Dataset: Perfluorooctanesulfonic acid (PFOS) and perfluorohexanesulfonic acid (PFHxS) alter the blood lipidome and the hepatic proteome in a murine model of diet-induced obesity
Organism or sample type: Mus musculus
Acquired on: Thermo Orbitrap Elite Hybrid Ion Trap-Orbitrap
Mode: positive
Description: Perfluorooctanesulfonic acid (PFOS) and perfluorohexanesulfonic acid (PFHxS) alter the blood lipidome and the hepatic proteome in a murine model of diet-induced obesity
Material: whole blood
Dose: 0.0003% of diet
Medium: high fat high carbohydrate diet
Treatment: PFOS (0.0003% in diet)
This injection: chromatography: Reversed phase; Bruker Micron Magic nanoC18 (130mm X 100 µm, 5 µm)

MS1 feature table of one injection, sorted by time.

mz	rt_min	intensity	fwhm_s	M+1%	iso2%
432.090	26.30	1.5e3	33	-	-
706.332	26.30	1.4e3	26	-	-
703.353	26.30	1.1e3	22	-	-
769.882	26.30	9.7e2	36	-	-
419.316	26.30	9.6e2	19	-	-
699.408	26.33	2.1e4	18	77	-
718.913	26.33	1.0e4	19	65	-
466.608	26.33	8.3e3	18	64	-
710.399	26.33	7.0e3	18	69	-
717.374	26.33	4.5e3	25	33	-
473.935	26.33	4.0e3	21	78	-
479.611	26.33	3.6e3	22	66	-
485.286	26.33	3.2e3	19	51	-
726.389	26.33	3.0e3	27	-	-
750.346	26.33	1.5e3	22	65	-
486.584	26.33	1.4e3	27	-	-
469.329	26.33	1.1e3	15	-	-
707.922	26.35	1.6e4	18	68	-
716.435	26.35	8.5e3	18	83	-
472.284	26.35	4.7e3	18	92	-
734.400	26.35	3.0e3	22	32	-
736.878	26.35	2.9e3	31	68	-
697.317	26.35	2.3e3	33	-	-
507.894	26.35	2.2e3	33	-	-
686.326	26.35	2.2e3	47	71	-
728.866	26.35	1.3e3	20	-	-
742.914	26.35	1.2e3	43	-	-
486.939	26.38	2.6e3	32	-	-
477.959	26.38	2.3e3	19	71	-
557.831	26.38	1.7e3	8	-	-
474.604	26.38	1.1e3	38	-	-
748.371	26.38	1.0e3	42	-	-
721.390	26.40	5.6e3	18	61	-
503.266	26.40	3.9e3	50	-	-
413.078	26.40	3.6e3	17	27	-
745.391	26.40	2.8e3	34	-	-
546.840	26.40	2.8e3	11	53	-
538.327	26.40	2.1e3	13	74	-
555.354	26.40	1.6e3	14	-	-
725.887	26.44	3.1e3	42	37	-
734.902	26.44	1.9e3	54	52	-
488.611	26.49	2.8e3	35	70	-
719.330	26.49	2.7e3	24	-	-
747.900	26.49	1.9e3	27	-	-
739.387	26.52	2.6e3	30	-	-
716.853	26.52	1.5e3	40	-	-
721.422	26.54	1.0e4	16	71	-
729.935	26.54	6.5e3	18	73	-
481.284	26.54	5.5e3	17	73	-
740.926	26.54	4.3e3	21	82	-
738.448	26.54	4.3e3	19	69	-
486.959	26.54	3.9e3	24	67	-
691.313	26.54	2.9e3	27	64	-
494.287	26.54	2.7e3	44	75	-
708.340	26.54	2.5e3	24	60	-
699.826	26.54	2.4e3	27	64	-
743.403	26.54	2.2e3	19	70	-
730.321	26.54	2.2e3	35	94	-
710.817	26.54	2.0e3	24	65	-
499.962	26.54	1.9e3	43	-	-
495.938	26.54	1.7e3	26	64	-
732.799	26.54	1.7e3	21	-	-
759.393	26.54	1.3e3	50	-	-
730.854	26.54	1.1e3	10	-	-
629.386	26.54	1.0e3	23	-	-
603.682	26.54	9.9e2	18	-	-
732.412	26.56	3.0e3	18	85	-
503.600	26.56	3.0e3	41	-	-
492.635	26.56	2.3e3	23	57	-
501.614	26.56	2.3e3	27	69	-
684.307	26.56	2.1e3	22	-	-
756.414	26.56	1.8e3	21	61	-
767.404	26.56	1.4e3	51	76	-
725.366	26.56	1.3e3	33	48	-
498.310	26.56	1.3e3	21	-	-
702.304	26.56	1.2e3	32	51	-
727.313	26.56	1.0e3	12	-	-
735.277	26.56	1.0e3	14	-	-
727.844	26.64	2.2e3	26	52	-
522.570	26.64	2.0e3	34	77	-
721.808	26.64	1.8e3	19	64	-
568.854	26.68	2.9e3	12	-	-
560.340	26.68	2.4e3	13	-	-
719.832	26.68	1.9e3	26	44	-
500.297	26.68	1.8e3	32	-	-
758.891	26.68	1.6e3	35	-	-
748.402	26.68	1.5e3	41	-	-
523.114	26.68	1.2e3	59	-	-
739.889	26.70	1.6e3	44	-	-
762.939	26.72	2.5e3	15	57	-
507.310	26.72	1.9e3	45	63	-
495.959	26.76	5.3e3	37	70	-
743.435	26.76	4.6e3	15	79	-
501.635	26.76	3.9e3	34	88	-
751.948	26.76	3.2e3	15	72	-
760.461	26.76	1.8e3	14	72	-
754.426	26.76	1.1e3	24	-	-
512.986	26.76	1.0e3	31	-	-
537.245	26.79	2.5e3	20	-	-
508.962	26.79	2.0e3	48	97	-
